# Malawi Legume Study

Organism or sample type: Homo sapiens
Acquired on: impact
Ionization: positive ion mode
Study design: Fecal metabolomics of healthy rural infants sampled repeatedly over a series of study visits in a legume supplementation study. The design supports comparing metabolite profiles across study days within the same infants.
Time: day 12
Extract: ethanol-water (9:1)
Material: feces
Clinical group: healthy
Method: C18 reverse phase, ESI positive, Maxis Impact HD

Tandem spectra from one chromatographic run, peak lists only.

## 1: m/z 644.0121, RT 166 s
[99.988, 0.04], [123.117, 0.05], [125.989, 0.03], [195.009, 0.03], [282.136, 0.03], [309.953, 0.04],
[338.026, 0.04], [369.113, 0.04], [469.472, 0.03], [479.728, 0.06], [506.220, 0.04], [543.206, 0.04],
[547.977, 0.03], [602.009, 0.06], [614.651, 0.04], [640.996, 0.16], [641.499, 0.05], [644.008, 1.00]

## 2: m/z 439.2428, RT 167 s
[147.046, 0.99], [201.062, 0.20], [203.118, 0.17], [204.100, 0.47], [219.028, 0.14], [275.173, 0.28],
[292.090, 0.13], [292.203, 1.00], [317.198, 0.14], [318.191, 0.14], [323.096, 0.16], [323.179, 0.18],
[339.237, 0.13], [346.988, 0.13], [399.085, 0.16], [415.101, 0.15], [423.167, 0.12], [439.243, 0.53]

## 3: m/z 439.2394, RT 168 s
[119.049, 0.19], [141.074, 0.09], [147.044, 1.00], [148.044, 0.08], [204.102, 0.57], [221.134, 0.06],
[274.192, 0.21], [275.127, 0.09], [275.176, 0.31], [292.201, 0.79], [293.207, 0.15], [319.179, 0.10],
[337.124, 0.08], [395.907, 0.08], [422.220, 0.06], [432.673, 0.07], [436.919, 0.07], [439.241, 0.66]

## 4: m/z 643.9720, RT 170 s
[311.911, 0.27], [338.118, 0.41], [351.318, 0.28], [367.912, 0.34], [453.513, 0.25], [479.733, 0.25],
[485.741, 0.24], [498.135, 0.32], [521.990, 0.28], [549.612, 0.35], [553.159, 0.32], [561.993, 0.38],
[600.827, 0.29], [602.021, 0.74], [619.274, 0.32], [641.001, 0.74], [641.499, 1.00], [642.388, 0.27]

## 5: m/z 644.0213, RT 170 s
[86.096, 0.25], [215.003, 0.29], [298.041, 0.30], [337.101, 0.58], [352.191, 0.32], [370.900, 0.28],
[371.977, 0.38], [415.158, 0.27], [424.038, 0.40], [445.891, 0.27], [491.747, 0.36], [492.149, 0.31],
[496.070, 0.30], [543.978, 0.29], [549.256, 0.34], [603.023, 0.40], [641.001, 1.00], [641.493, 0.95]

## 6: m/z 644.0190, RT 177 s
[229.140, 0.38], [231.100, 0.31], [231.240, 0.34], [285.180, 0.31], [319.388, 0.29], [323.185, 0.29],
[380.660, 0.29], [383.122, 0.32], [395.962, 0.30], [455.990, 0.35], [551.472, 0.37], [602.015, 0.48],
[603.025, 0.31], [640.997, 1.00], [641.308, 0.35], [641.367, 0.31], [641.493, 0.32], [642.503, 0.31]

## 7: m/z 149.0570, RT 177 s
[75.997, 0.08], [77.037, 0.08], [94.030, 0.10], [105.033, 0.17], [122.019, 0.07], [130.085, 0.05],
[132.003, 0.06], [143.001, 0.06], [149.059, 1.00]

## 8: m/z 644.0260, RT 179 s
[138.058, 0.82], [143.072, 1.00], [239.113, 0.79], [240.027, 0.79], [255.118, 0.74], [264.017, 0.87],
[275.121, 0.82], [310.998, 0.95], [367.179, 0.79], [415.297, 0.79], [426.970, 0.74], [518.013, 0.95],
[519.993, 0.82], [538.864, 1.00], [542.004, 0.90], [585.271, 0.79], [602.026, 0.74], [641.020, 0.92]

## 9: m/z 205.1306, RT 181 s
[84.955, 0.04], [95.088, 0.06], [98.066, 0.06], [116.035, 0.08], [124.084, 0.04], [133.083, 0.04],
[145.987, 0.05], [147.118, 0.06], [157.972, 0.06], [165.114, 0.12], [173.083, 0.05], [178.122, 0.11],
[179.120, 0.05], [181.013, 0.04], [187.009, 0.04], [191.041, 0.03], [205.128, 1.00]

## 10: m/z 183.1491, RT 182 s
[95.016, 0.04], [96.968, 0.03], [114.033, 0.05], [127.974, 0.03], [130.827, 0.06], [131.968, 0.03],
[141.960, 0.09], [148.980, 0.05], [152.984, 0.08], [156.138, 1.00], [157.140, 0.09], [159.946, 0.04],
[161.099, 0.11], [162.110, 0.06], [172.036, 0.07], [176.982, 0.03], [183.147, 0.56]

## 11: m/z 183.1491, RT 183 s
[81.063, 0.06], [85.063, 0.06], [86.044, 0.10], [106.858, 0.06], [113.964, 0.07], [126.044, 0.07],
[131.970, 0.15], [136.046, 0.09], [141.959, 0.19], [153.977, 0.07], [156.109, 0.10], [156.139, 1.00],
[157.142, 0.07], [159.966, 0.31], [161.098, 0.25], [161.973, 0.08], [177.019, 0.06], [183.147, 0.71]

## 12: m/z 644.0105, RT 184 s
[130.108, 0.02], [146.055, 0.03], [160.128, 0.02], [196.082, 0.02], [267.074, 0.03], [294.935, 0.03],
[316.194, 0.04], [343.097, 0.03], [373.975, 0.03], [393.973, 0.02], [556.623, 0.03], [582.028, 0.04],
[602.018, 0.09], [640.964, 0.06], [641.012, 0.15], [641.500, 0.05], [642.010, 0.03], [644.013, 1.00]

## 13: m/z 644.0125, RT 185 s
[120.978, 0.02], [204.970, 0.02], [282.208, 0.03], [316.186, 0.04], [324.063, 0.03], [396.003, 0.02],
[512.220, 0.04], [518.002, 0.04], [518.995, 0.02], [566.987, 0.03], [602.022, 0.07], [603.001, 0.03],
[635.301, 0.03], [637.969, 0.03], [640.996, 0.13], [641.503, 0.16], [642.306, 0.04], [644.008, 1.00]

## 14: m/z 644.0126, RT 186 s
[125.034, 0.03], [137.990, 0.02], [150.032, 0.03], [162.056, 0.03], [241.217, 0.02], [282.005, 0.03],
[284.092, 0.02], [364.240, 0.03], [424.721, 0.02], [483.674, 0.02], [484.910, 0.03], [529.214, 0.03],
[580.459, 0.03], [602.007, 0.04], [613.728, 0.03], [640.998, 0.19], [641.514, 0.14], [644.008, 1.00]

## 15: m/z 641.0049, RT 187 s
[157.098, 0.32], [197.054, 0.31], [203.055, 0.28], [208.941, 0.29], [219.015, 0.31], [266.156, 0.47],
[268.047, 0.43], [381.150, 0.34], [399.086, 0.31], [422.784, 0.32], [452.249, 0.29], [527.515, 0.31],
[539.998, 0.32], [540.729, 0.33], [602.029, 0.59], [621.964, 0.36], [633.229, 0.29], [641.012, 1.00]

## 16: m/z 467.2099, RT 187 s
[115.958, 0.04], [177.045, 0.04], [183.065, 0.04], [205.869, 0.03], [224.068, 0.04], [237.031, 0.05],
[260.934, 0.03], [279.054, 0.04], [283.095, 0.04], [289.158, 0.05], [347.145, 0.03], [349.923, 0.04],
[377.035, 0.05], [378.984, 0.04], [390.906, 0.05], [413.854, 0.05], [459.241, 0.05], [467.214, 1.00]

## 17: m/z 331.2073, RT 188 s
[102.017, 0.06], [149.027, 0.05], [149.059, 0.52], [150.060, 0.05], [160.095, 0.08], [162.052, 0.04],
[205.136, 0.06], [243.052, 0.06], [304.103, 0.05], [308.038, 0.07], [308.972, 0.06], [312.205, 0.05],
[319.108, 0.08], [329.106, 0.06], [329.184, 0.05], [329.233, 0.06], [329.674, 0.04], [331.210, 1.00]

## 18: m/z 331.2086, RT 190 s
[81.072, 0.03], [101.058, 0.02], [132.092, 0.02], [149.058, 0.22], [150.062, 0.01], [177.098, 0.01],
[177.944, 0.01], [180.098, 0.02], [195.938, 0.02], [197.071, 0.02], [198.012, 0.02], [210.119, 0.01],
[233.066, 0.02], [298.687, 0.03], [299.118, 0.02], [313.277, 0.02], [329.195, 0.14], [331.208, 1.00]

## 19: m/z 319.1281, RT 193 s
[148.073, 0.28], [166.085, 0.51], [184.068, 0.09], [188.066, 0.13], [194.083, 0.33], [199.123, 0.08],
[214.084, 0.24], [215.102, 0.08], [228.099, 0.13], [241.097, 0.08], [256.097, 0.37], [274.108, 0.16],
[284.087, 0.21], [299.137, 0.20], [302.102, 1.00], [303.098, 0.09], [317.144, 0.10], [319.123, 0.61]

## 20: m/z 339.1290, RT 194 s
[105.031, 0.02], [143.001, 0.02], [145.097, 0.02], [167.116, 0.02], [191.150, 0.02], [194.947, 0.02],
[217.068, 0.03], [220.016, 0.02], [233.895, 0.02], [258.042, 0.02], [263.037, 0.02], [279.148, 0.02],
[282.912, 0.02], [285.938, 0.02], [315.343, 0.02], [337.051, 0.03], [337.105, 1.00], [339.127, 0.16]

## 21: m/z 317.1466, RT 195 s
[105.032, 0.18], [119.080, 0.10], [122.061, 0.10], [136.075, 0.13], [148.077, 0.41], [149.059, 1.00],
[165.134, 0.08], [166.089, 0.36], [187.087, 0.09], [188.076, 0.12], [194.079, 0.21], [214.091, 0.15],
[225.094, 0.14], [228.103, 0.17], [256.102, 0.15], [257.141, 0.09], [301.144, 0.09], [302.099, 0.17]

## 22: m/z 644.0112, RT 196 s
[157.084, 0.04], [170.941, 0.04], [183.100, 0.03], [195.110, 0.03], [209.108, 0.03], [230.923, 0.03],
[251.879, 0.03], [323.002, 0.03], [356.001, 0.03], [358.993, 0.03], [366.077, 0.03], [450.251, 0.03],
[524.133, 0.03], [602.026, 0.05], [603.042, 0.03], [640.996, 0.15], [641.501, 0.08], [644.010, 1.00]

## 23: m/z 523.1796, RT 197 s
[182.095, 0.06], [213.099, 0.08], [226.068, 0.07], [229.105, 0.05], [240.091, 0.08], [241.095, 0.48],
[255.112, 0.06], [268.091, 0.06], [283.108, 0.41], [284.110, 0.13], [295.058, 0.04], [301.120, 1.00],
[302.123, 0.10], [437.833, 0.04], [459.141, 0.14], [460.137, 0.06], [477.137, 0.09], [478.164, 0.06]

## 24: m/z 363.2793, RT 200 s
[101.071, 0.26], [166.086, 0.21], [175.105, 0.27], [192.137, 0.31], [196.075, 0.21], [197.109, 0.22],
[211.095, 0.21], [227.118, 0.35], [244.974, 0.20], [255.108, 0.37], [270.262, 0.28], [285.226, 0.22],
[286.907, 0.20], [292.213, 0.33], [297.132, 0.37], [345.265, 0.27], [356.686, 0.33], [363.280, 1.00]

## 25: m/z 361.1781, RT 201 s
[127.044, 0.28], [148.860, 0.38], [163.046, 0.29], [163.071, 0.97], [163.999, 0.36], [164.934, 0.29],
[212.097, 0.59], [224.113, 0.31], [248.928, 0.35], [297.120, 1.00], [302.209, 0.40], [314.023, 0.32],
[321.033, 0.57], [339.000, 0.34], [341.027, 0.33], [344.268, 0.34], [345.253, 0.34], [359.111, 0.38]

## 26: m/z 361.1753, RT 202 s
[97.987, 0.37], [112.108, 0.33], [117.068, 0.35], [124.005, 0.34], [146.103, 0.41], [167.997, 0.31],
[224.097, 0.29], [225.083, 0.37], [264.043, 0.35], [273.187, 0.31], [274.174, 0.41], [291.205, 0.40],
[297.129, 1.00], [298.109, 0.30], [300.175, 0.33], [302.040, 0.34], [344.176, 0.35], [359.119, 0.31]

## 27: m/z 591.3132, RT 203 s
[171.020, 0.06], [213.126, 0.06], [225.138, 0.10], [284.150, 0.07], [343.100, 0.05], [343.166, 1.00],
[344.173, 0.23], [375.434, 0.06], [466.239, 0.12], [493.284, 0.06], [496.017, 0.07], [521.713, 0.06],
[555.251, 0.05], [571.037, 0.07], [574.374, 0.06], [588.190, 0.06], [589.291, 0.06], [591.313, 0.56]

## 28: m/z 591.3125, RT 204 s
[136.076, 0.05], [175.036, 0.06], [225.145, 0.08], [229.854, 0.05], [259.089, 0.05], [278.972, 0.05],
[283.152, 0.10], [333.182, 0.05], [343.125, 0.06], [343.164, 1.00], [344.169, 0.22], [458.130, 0.05],
[469.152, 0.07], [476.035, 0.05], [505.941, 0.06], [570.246, 0.05], [589.287, 0.06], [591.315, 0.34]

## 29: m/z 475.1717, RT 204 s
[181.124, 0.13], [194.213, 0.11], [225.106, 0.16], [238.110, 0.11], [238.273, 0.14], [240.066, 0.10],
[255.116, 0.13], [257.127, 0.10], [271.161, 0.11], [294.992, 0.10], [299.138, 1.00], [300.141, 0.21],
[301.124, 0.13], [361.044, 0.09], [418.224, 0.14], [458.195, 0.10], [472.578, 0.12], [475.178, 0.27]

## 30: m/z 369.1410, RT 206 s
[189.021, 0.05], [211.147, 0.05], [233.166, 0.05], [247.934, 0.06], [264.926, 0.04], [270.921, 0.05],
[279.111, 0.07], [288.928, 0.05], [288.975, 0.05], [297.120, 0.06], [323.063, 0.05], [323.102, 0.49],
[324.107, 0.17], [349.005, 0.08], [358.009, 0.06], [359.965, 0.06], [360.005, 0.05], [369.141, 1.00]
